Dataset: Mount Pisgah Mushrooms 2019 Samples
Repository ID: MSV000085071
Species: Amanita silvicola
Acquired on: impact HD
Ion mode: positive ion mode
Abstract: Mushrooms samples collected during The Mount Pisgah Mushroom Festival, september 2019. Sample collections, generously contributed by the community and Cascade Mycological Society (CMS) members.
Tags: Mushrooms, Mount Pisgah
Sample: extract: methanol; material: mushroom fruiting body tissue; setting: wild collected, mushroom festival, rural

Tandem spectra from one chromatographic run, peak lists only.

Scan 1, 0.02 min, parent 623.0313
mz <- c(623.031, 558.013, 541.006, 540.003, 477.985, 475.990, 457.981, 455.981, 415.965, 413.971, 393.962, 353.946, 351.950, 331.944, 289.928)
intensity <- c(100.0, 25.7, 9.5, 86.1, 32.3, 15.4, 5.7, 13.8, 9.1, 10.2, 19.3, 4.5, 5.3, 7.9, 5.2)

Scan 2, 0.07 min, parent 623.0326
mz <- c(623.032, 558.014, 541.008, 540.003, 477.985, 475.990, 457.978, 455.982, 415.967, 413.969, 393.964, 353.946, 351.951, 331.942, 289.930)
intensity <- c(100.0, 25.2, 10.5, 77.4, 23.9, 15.2, 4.4, 11.4, 9.9, 9.9, 14.9, 5.2, 5.9, 7.3, 5.5)

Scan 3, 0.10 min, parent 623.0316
mz <- c(623.032, 558.016, 541.005, 540.003, 478.982, 477.985, 475.990, 457.979, 455.982, 415.964, 413.968, 393.963, 351.951, 331.943, 289.931)
intensity <- c(100.0, 25.5, 7.8, 76.8, 3.6, 26.4, 14.7, 4.2, 13.3, 9.5, 9.8, 13.5, 6.3, 5.8, 4.0)

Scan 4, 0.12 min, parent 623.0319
mz <- c(623.032, 558.015, 541.005, 540.003, 477.984, 475.992, 457.977, 455.981, 415.966, 413.970, 393.963, 351.951, 331.943, 289.930)
intensity <- c(100.0, 28.6, 7.5, 82.3, 32.9, 15.7, 4.6, 13.0, 11.1, 11.0, 16.4, 7.8, 8.4, 4.9)

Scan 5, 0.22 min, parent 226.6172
mz <- c(206.083, 189.074, 188.072, 182.067, 181.084, 175.098, 158.056, 156.054, 144.043, 142.061, 112.059, 112.011, 110.043, 96.999, 95.031, 84.049, 81.001, 70.032)
intensity <- c(14.4, 5.3, 8.5, 5.7, 5.8, 5.0, 6.0, 36.0, 5.3, 9.8, 4.7, 5.9, 100.0, 5.3, 11.7, 28.9, 5.1, 6.1)

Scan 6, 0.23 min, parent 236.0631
mz <- c(236.063, 177.045, 176.037, 164.018, 162.020, 148.987)
intensity <- c(14.8, 46.7, 4.4, 7.2, 100.0, 61.6)

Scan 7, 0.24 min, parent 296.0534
mz <- c(296.053, 258.120, 236.975, 230.122, 161.973, 117.978, 114.866, 112.868, 104.078, 86.065, 71.039)
intensity <- c(7.4, 4.0, 13.4, 8.0, 29.3, 8.9, 16.1, 4.9, 100.0, 27.1, 5.1)

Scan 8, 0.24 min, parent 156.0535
mz <- c(110.043, 96.034, 95.031, 93.015, 83.028, 82.019, 81.012, 68.015)
intensity <- c(100.0, 7.0, 69.1, 52.3, 40.0, 18.3, 14.0, 10.7)

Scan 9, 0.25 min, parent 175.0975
mz <- c(175.096, 158.068, 130.099, 130.071, 116.043, 88.045, 84.048, 72.046, 70.031)
intensity <- c(11.9, 6.6, 4.0, 20.5, 10.8, 5.0, 11.8, 5.8, 100.0)

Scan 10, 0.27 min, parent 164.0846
mz <- c(164.085, 150.064, 149.060, 148.052, 134.036, 133.038, 132.030, 131.024, 121.038, 120.032, 108.028, 107.021, 106.044, 105.041, 105.016, 103.025, 79.021, 77.006)
intensity <- c(45.9, 11.0, 100.0, 26.8, 20.8, 19.2, 5.8, 7.7, 14.2, 6.0, 8.1, 57.7, 5.1, 53.0, 6.4, 14.2, 6.0, 7.2)

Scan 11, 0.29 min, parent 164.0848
mz <- c(164.085, 150.065, 149.060, 148.052, 134.036, 133.039, 132.031, 131.025, 121.038, 120.054, 115.027, 108.027, 107.021, 105.041, 105.016, 103.025, 79.021, 77.006)
intensity <- c(28.7, 9.1, 100.0, 23.8, 20.5, 20.0, 6.9, 8.2, 16.6, 15.3, 6.8, 8.5, 45.4, 37.6, 7.6, 30.0, 7.2, 8.1)

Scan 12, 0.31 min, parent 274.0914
mz <- c(274.091, 215.121, 189.016, 188.020, 187.017, 175.099, 100.046)
intensity <- c(14.0, 12.3, 7.1, 4.5, 100.0, 9.0, 11.8)

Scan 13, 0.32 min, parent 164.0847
mz <- c(164.085, 150.063, 149.060, 148.052, 134.035, 133.038, 132.031, 131.023, 121.038, 120.054, 120.030, 107.021, 105.041, 105.017, 103.025, 91.024, 79.022, 77.006)
intensity <- c(30.9, 8.9, 100.0, 20.8, 17.1, 16.6, 5.8, 6.5, 16.3, 38.7, 5.5, 41.1, 31.2, 7.5, 44.0, 8.4, 7.8, 8.5)

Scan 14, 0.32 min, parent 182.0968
mz <- c(165.088, 164.085, 150.063, 149.060, 148.052, 134.036, 133.039, 132.031, 131.023, 121.038, 115.027, 107.021, 105.041, 103.025, 91.024, 79.022)
intensity <- c(5.4, 51.6, 7.4, 100.0, 13.7, 8.5, 25.6, 4.3, 4.9, 17.7, 4.5, 28.7, 38.0, 12.0, 7.3, 4.8)

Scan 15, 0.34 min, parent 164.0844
mz <- c(164.085, 150.063, 149.060, 148.052, 134.035, 133.038, 131.024, 121.038, 120.054, 107.021, 105.041, 105.016, 103.025, 95.019, 93.039, 91.024, 79.022, 77.006)
intensity <- c(33.2, 9.6, 100.0, 21.3, 17.1, 18.6, 7.2, 18.3, 79.4, 49.7, 33.6, 10.4, 84.8, 8.7, 9.2, 12.5, 9.8, 13.6)

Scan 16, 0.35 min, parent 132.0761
mz <- c(115.026, 111.994, 107.020, 105.041, 105.016, 103.025, 95.018, 87.069, 86.065, 84.050, 79.023, 77.007, 69.036)
intensity <- c(6.8, 4.3, 4.1, 9.6, 6.3, 13.5, 7.1, 5.5, 100.0, 18.9, 5.0, 8.2, 9.5)

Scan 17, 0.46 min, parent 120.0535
mz <- c(120.054, 118.038, 106.020, 105.016, 104.028, 103.025, 102.017, 95.019, 93.039, 92.027, 91.023, 78.010, 77.006)
intensity <- c(18.1, 9.1, 4.6, 31.3, 14.4, 100.0, 7.2, 20.0, 4.1, 6.0, 38.0, 6.9, 56.3)

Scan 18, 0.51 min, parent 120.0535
mz <- c(120.054, 118.038, 105.016, 104.028, 103.025, 102.017, 95.019, 92.028, 91.023, 78.009, 77.006)
intensity <- c(16.7, 7.0, 32.2, 15.3, 100.0, 8.5, 21.2, 5.9, 38.5, 4.6, 50.2)

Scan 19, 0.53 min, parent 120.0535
mz <- c(120.054, 118.037, 105.016, 104.029, 103.025, 102.017, 95.019, 92.026, 91.023, 78.010, 77.006, 65.005)
intensity <- c(18.7, 10.6, 37.9, 10.1, 100.0, 8.1, 20.5, 6.7, 43.2, 4.7, 60.7, 4.5)

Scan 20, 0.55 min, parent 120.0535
mz <- c(120.054, 118.038, 106.019, 105.016, 104.028, 103.025, 102.017, 95.019, 93.037, 92.027, 91.023, 78.010, 77.006)
intensity <- c(15.7, 9.6, 4.2, 29.1, 15.6, 100.0, 10.5, 19.9, 5.3, 4.1, 45.2, 6.1, 56.1)

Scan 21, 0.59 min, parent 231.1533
mz <- c(187.124, 173.059, 144.078, 132.076, 127.006, 116.043, 110.043, 86.065, 84.997, 84.049, 74.026, 72.047, 70.031)
intensity <- c(5.3, 4.9, 4.1, 20.3, 36.3, 17.8, 5.7, 100.0, 61.8, 5.1, 36.1, 78.7, 25.6)

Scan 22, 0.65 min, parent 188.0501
mz <- c(170.038, 155.037, 146.036, 144.056, 143.048, 142.040, 119.042, 118.038, 117.031, 116.033, 115.027, 91.024, 86.065)
intensity <- c(10.0, 5.3, 33.1, 27.1, 70.6, 25.2, 5.2, 100.0, 17.7, 6.6, 34.7, 19.6, 11.1)

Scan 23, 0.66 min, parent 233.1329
mz <- c(187.124, 173.059, 169.113, 144.077, 132.077, 120.054, 110.042, 103.025, 87.069, 86.065, 86.000, 84.997, 84.013, 74.027, 72.047)
intensity <- c(7.8, 7.0, 7.3, 8.5, 25.1, 44.7, 5.8, 11.9, 4.5, 100.0, 4.7, 94.4, 8.5, 57.9, 46.7)

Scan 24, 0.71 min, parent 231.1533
mz <- c(144.077, 132.075, 127.006, 116.043, 110.042, 86.065, 84.997, 84.049, 74.027, 72.047, 70.031, 69.036)
intensity <- c(6.1, 11.0, 19.6, 32.4, 5.0, 100.0, 75.8, 4.8, 16.8, 59.3, 32.2, 8.5)

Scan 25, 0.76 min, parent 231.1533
mz <- c(132.076, 127.006, 116.043, 87.068, 86.065, 84.997, 72.047, 70.031, 69.036)
intensity <- c(4.1, 13.0, 27.5, 4.5, 100.0, 23.6, 43.6, 25.8, 8.1)

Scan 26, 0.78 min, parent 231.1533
mz <- c(127.007, 116.043, 110.042, 87.068, 86.065, 84.997, 72.047, 70.031, 69.037)
intensity <- c(12.5, 33.8, 4.1, 4.2, 100.0, 15.1, 56.1, 38.3, 8.8)

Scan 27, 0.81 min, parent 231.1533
mz <- c(132.076, 127.006, 116.043, 87.068, 86.065, 84.997, 72.047, 70.031, 69.036)
intensity <- c(6.4, 20.0, 50.0, 6.6, 100.0, 5.5, 66.6, 51.6, 4.9)

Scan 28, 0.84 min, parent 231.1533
mz <- c(132.077, 127.006, 116.043, 86.065, 73.050, 72.047, 70.031)
intensity <- c(10.0, 15.5, 56.2, 100.0, 4.1, 94.7, 49.2)

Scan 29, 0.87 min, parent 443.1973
mz <- c(407.173, 359.151, 297.148, 264.109, 256.067, 247.100, 246.097, 238.054, 220.116, 212.073, 208.042, 202.104, 194.062, 164.048, 135.074, 134.071, 130.024, 117.043)
intensity <- c(19.4, 21.5, 11.2, 22.0, 13.5, 16.3, 90.9, 22.1, 13.8, 14.1, 35.7, 62.6, 30.9, 28.3, 12.2, 100.0, 17.4, 18.9)

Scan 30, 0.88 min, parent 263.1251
mz <- c(188.050, 159.069, 146.036, 144.056, 135.075, 134.071, 132.055, 130.024, 120.054, 118.045, 117.043, 115.027, 105.041, 103.026, 86.065, 84.013)
intensity <- c(9.4, 8.1, 9.9, 9.0, 8.1, 100.0, 4.6, 4.1, 68.6, 5.9, 42.3, 15.5, 4.6, 7.3, 13.9, 22.3)

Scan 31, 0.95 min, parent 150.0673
mz <- c(150.068, 135.043, 133.039, 123.017, 117.029, 107.023, 106.046, 105.041, 105.015, 103.025, 95.019, 79.023, 77.005)
intensity <- c(5.3, 5.1, 18.5, 6.9, 5.5, 11.8, 4.3, 100.0, 9.5, 30.2, 7.1, 20.7, 13.8)

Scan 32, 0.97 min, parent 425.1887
mz <- c(390.171, 389.164, 371.155, 342.145, 341.143, 276.076, 263.127, 231.126, 230.122, 228.052, 212.109, 196.114, 194.098, 188.050, 164.085, 138.030, 120.053, 86.065)
intensity <- c(7.4, 34.6, 26.2, 14.4, 66.4, 11.6, 9.9, 14.7, 100.0, 19.5, 37.2, 15.6, 18.4, 8.6, 47.9, 6.8, 9.8, 11.9)

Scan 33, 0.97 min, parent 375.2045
mz <- c(339.179, 309.169, 263.161, 230.122, 216.105, 212.109, 198.092, 194.099, 188.050, 182.099, 180.080, 164.085, 154.063, 150.067, 129.075, 116.043, 86.065, 72.047)
intensity <- c(18.7, 74.3, 14.1, 68.6, 100.0, 25.7, 45.6, 13.5, 19.0, 21.7, 15.6, 37.5, 17.0, 60.1, 12.2, 13.4, 28.0, 16.9)

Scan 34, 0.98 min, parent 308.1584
mz <- c(290.146, 273.138, 272.134, 230.122, 224.110, 212.109, 188.049, 168.080, 164.085, 161.045, 150.066, 146.093, 143.033, 128.081, 102.025, 96.998, 87.000, 86.066)
intensity <- c(24.8, 10.2, 100.0, 72.9, 31.3, 49.2, 12.1, 17.5, 15.8, 19.2, 14.6, 21.2, 17.2, 12.1, 17.6, 17.0, 10.9, 19.6)

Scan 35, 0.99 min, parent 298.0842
mz <- c(151.052, 150.068, 137.039, 136.036, 133.039, 123.017, 105.041)
intensity <- c(19.7, 8.7, 5.9, 100.0, 8.1, 13.1, 5.4)

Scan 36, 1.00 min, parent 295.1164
mz <- c(151.052, 150.067, 136.037, 133.039, 130.024, 123.017, 120.054, 119.021, 105.041, 84.013)
intensity <- c(44.8, 14.0, 100.0, 13.7, 6.5, 31.6, 21.7, 4.2, 7.7, 9.3)

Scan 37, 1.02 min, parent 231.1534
mz <- c(132.076, 127.005, 117.048, 116.043, 87.068, 86.065, 84.013, 73.049, 72.047, 70.031)
intensity <- c(8.0, 17.5, 4.6, 96.9, 4.8, 73.7, 4.2, 5.6, 100.0, 39.5)

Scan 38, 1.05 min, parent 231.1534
mz <- c(132.077, 127.006, 117.047, 116.043, 86.065, 72.047, 70.031)
intensity <- c(6.7, 16.8, 8.4, 72.8, 58.5, 100.0, 23.1)

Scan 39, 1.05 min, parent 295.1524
mz <- c(151.052, 136.037, 130.024, 123.017, 120.054, 84.013)
intensity <- c(45.8, 100.0, 5.7, 29.2, 19.0, 6.7)

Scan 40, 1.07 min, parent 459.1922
mz <- c(423.169, 375.146, 373.167, 280.105, 262.092, 256.066, 238.054, 230.122, 218.099, 216.084, 212.073, 208.042, 194.061, 168.080, 164.048, 150.067, 133.039, 130.024)
intensity <- c(24.4, 24.7, 40.1, 22.7, 16.5, 16.5, 25.3, 32.3, 32.3, 29.5, 20.7, 39.7, 45.3, 21.1, 45.6, 100.0, 72.9, 50.5)

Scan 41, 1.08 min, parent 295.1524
mz <- c(151.052, 136.037, 130.024, 123.017, 120.054, 84.013)
intensity <- c(43.0, 100.0, 4.9, 27.4, 15.1, 5.3)

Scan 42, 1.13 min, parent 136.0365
mz <- c(136.037, 134.072, 120.011, 119.042, 119.008, 118.039, 117.041, 116.032, 115.026, 104.021, 94.011, 91.993, 91.024)
intensity <- c(69.3, 11.5, 8.9, 4.2, 100.0, 8.3, 17.2, 7.6, 58.0, 5.1, 10.9, 26.8, 37.7)

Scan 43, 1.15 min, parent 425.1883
mz <- c(407.176, 390.167, 389.165, 371.154, 342.146, 341.143, 276.076, 263.127, 231.125, 230.122, 228.052, 212.109, 196.114, 194.098, 164.084, 150.035, 136.050, 86.065)
intensity <- c(7.5, 8.9, 37.8, 26.7, 18.1, 79.2, 16.1, 10.0, 14.1, 100.0, 17.3, 31.4, 21.3, 19.7, 47.7, 9.1, 10.2, 15.8)

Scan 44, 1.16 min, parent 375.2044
mz <- c(357.191, 310.170, 309.168, 230.123, 216.104, 212.109, 210.095, 198.092, 182.096, 180.081, 164.085, 154.062, 150.067, 136.050, 129.076, 116.043, 110.044, 86.065)
intensity <- c(8.7, 9.0, 72.3, 47.6, 100.0, 19.5, 10.0, 41.3, 22.5, 21.6, 15.3, 14.3, 73.2, 11.5, 11.3, 10.4, 9.8, 28.0)

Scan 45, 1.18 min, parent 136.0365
mz <- c(136.037, 134.071, 119.044, 119.008, 118.039, 117.043, 116.031, 115.026, 104.019, 94.010, 92.026, 91.994, 91.024)
intensity <- c(31.4, 9.9, 8.8, 100.0, 17.1, 21.7, 12.4, 92.8, 6.9, 10.2, 6.0, 8.1, 52.2)

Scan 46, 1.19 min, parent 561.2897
mz <- c(282.140, 281.136, 264.125, 263.124, 246.097, 152.083, 135.075, 134.071, 130.023)
intensity <- c(12.5, 72.9, 15.5, 81.9, 8.2, 13.4, 10.7, 100.0, 5.9)

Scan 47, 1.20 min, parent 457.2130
mz <- c(421.190, 403.178, 374.171, 373.167, 280.105, 238.054, 236.111, 230.122, 214.068, 212.110, 208.042, 194.061, 168.080, 164.085, 151.051, 136.050, 130.024, 123.017)
intensity <- c(33.3, 21.3, 21.8, 100.0, 39.2, 12.9, 11.9, 55.1, 15.3, 22.7, 30.2, 15.2, 14.4, 32.4, 66.1, 33.8, 21.4, 12.7)

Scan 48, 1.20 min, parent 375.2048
mz <- c(339.181, 309.168, 263.160, 230.122, 216.105, 213.109, 212.111, 198.093, 182.096, 180.082, 164.085, 154.062, 150.067, 136.052, 116.043, 86.065, 84.050, 72.048)
intensity <- c(14.5, 72.0, 14.6, 60.8, 100.0, 14.9, 17.2, 41.4, 23.1, 18.0, 25.1, 16.3, 67.3, 15.5, 19.2, 32.8, 14.0, 16.5)

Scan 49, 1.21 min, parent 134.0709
mz <- c(134.071, 119.045, 119.008, 118.038, 117.044, 116.032, 115.027, 104.021, 91.024)
intensity <- c(11.8, 10.3, 14.2, 14.1, 22.0, 11.4, 100.0, 7.1, 59.2)

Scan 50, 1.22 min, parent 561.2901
mz <- c(282.140, 281.136, 264.126, 263.124, 246.097, 152.083, 135.074, 134.071, 130.024)
intensity <- c(12.5, 74.1, 16.5, 84.5, 9.7, 12.7, 9.8, 100.0, 7.1)

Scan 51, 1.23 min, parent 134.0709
mz <- c(134.070, 120.050, 119.045, 119.010, 118.038, 117.043, 116.032, 115.027, 104.020, 92.027, 91.024)
intensity <- c(11.1, 4.2, 14.5, 9.4, 12.7, 38.5, 11.8, 100.0, 6.4, 7.1, 56.0)

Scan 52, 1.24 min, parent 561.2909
mz <- c(282.139, 281.136, 264.125, 263.125, 246.096, 152.083, 135.074, 134.071, 130.024)
intensity <- c(15.0, 70.7, 18.5, 88.8, 14.4, 12.1, 11.1, 100.0, 6.9)

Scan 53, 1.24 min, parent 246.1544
mz <- c(246.153, 187.076, 156.056, 144.077, 120.054, 117.042, 115.026, 110.044, 86.065, 84.997, 84.048, 83.019)
intensity <- c(4.5, 5.0, 4.6, 9.5, 8.3, 11.5, 7.8, 5.6, 36.1, 100.0, 9.0, 4.8)

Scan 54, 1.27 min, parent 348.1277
mz <- c(304.137, 261.055, 246.065, 245.058, 217.060, 187.073, 186.080, 185.078, 183.070, 175.097, 129.075, 127.005, 125.998, 120.054, 119.022, 110.044, 91.024, 86.064)
intensity <- c(19.5, 6.2, 5.1, 76.0, 18.3, 8.5, 10.5, 100.0, 22.1, 5.2, 5.8, 21.6, 46.1, 11.4, 22.6, 6.0, 19.5, 8.4)

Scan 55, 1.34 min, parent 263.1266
mz <- c(188.050, 150.034, 146.035, 144.057, 134.071, 133.005, 132.054, 121.056, 120.054, 104.025, 103.025, 86.065, 84.997, 72.047, 70.031)
intensity <- c(12.6, 5.7, 8.3, 5.2, 5.4, 5.2, 4.0, 6.1, 100.0, 4.4, 13.3, 19.6, 15.6, 6.9, 7.1)

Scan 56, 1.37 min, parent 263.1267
mz <- c(188.050, 170.039, 159.069, 146.036, 144.056, 134.071, 133.006, 120.054, 104.024, 103.025, 86.065, 84.997, 72.047, 70.031)
intensity <- c(13.0, 5.3, 4.5, 13.0, 5.1, 5.1, 5.5, 100.0, 5.1, 11.8, 14.3, 10.4, 7.9, 5.3)

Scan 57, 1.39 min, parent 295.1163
mz <- c(232.080, 186.071, 166.064, 137.054, 136.050, 131.023, 121.057, 120.054, 119.022, 103.025, 91.023, 84.013)
intensity <- c(7.9, 15.4, 10.7, 4.4, 55.7, 6.4, 7.8, 100.0, 11.7, 8.4, 8.8, 14.1)

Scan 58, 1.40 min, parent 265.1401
mz <- c(136.036, 121.057, 120.054, 105.005, 103.025, 86.065, 84.997, 72.048)
intensity <- c(4.9, 8.6, 100.0, 6.1, 10.8, 10.5, 19.4, 5.3)

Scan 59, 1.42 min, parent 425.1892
mz <- c(391.178, 389.166, 373.167, 371.154, 343.155, 342.147, 341.143, 264.108, 230.122, 216.105, 212.110, 198.093, 198.073, 196.114, 194.098, 164.084, 150.068, 120.054)
intensity <- c(31.8, 29.2, 23.8, 25.8, 100.0, 17.9, 87.9, 26.3, 89.6, 48.5, 33.4, 26.6, 18.4, 17.6, 18.6, 51.7, 35.6, 28.0)

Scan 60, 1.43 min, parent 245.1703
mz <- c(201.047, 199.067, 187.076, 144.080, 120.054, 87.068, 86.065, 86.001, 84.997, 84.050, 84.014, 83.016)
intensity <- c(6.0, 5.8, 13.6, 5.7, 4.5, 5.8, 62.3, 7.7, 100.0, 4.4, 4.7, 4.5)
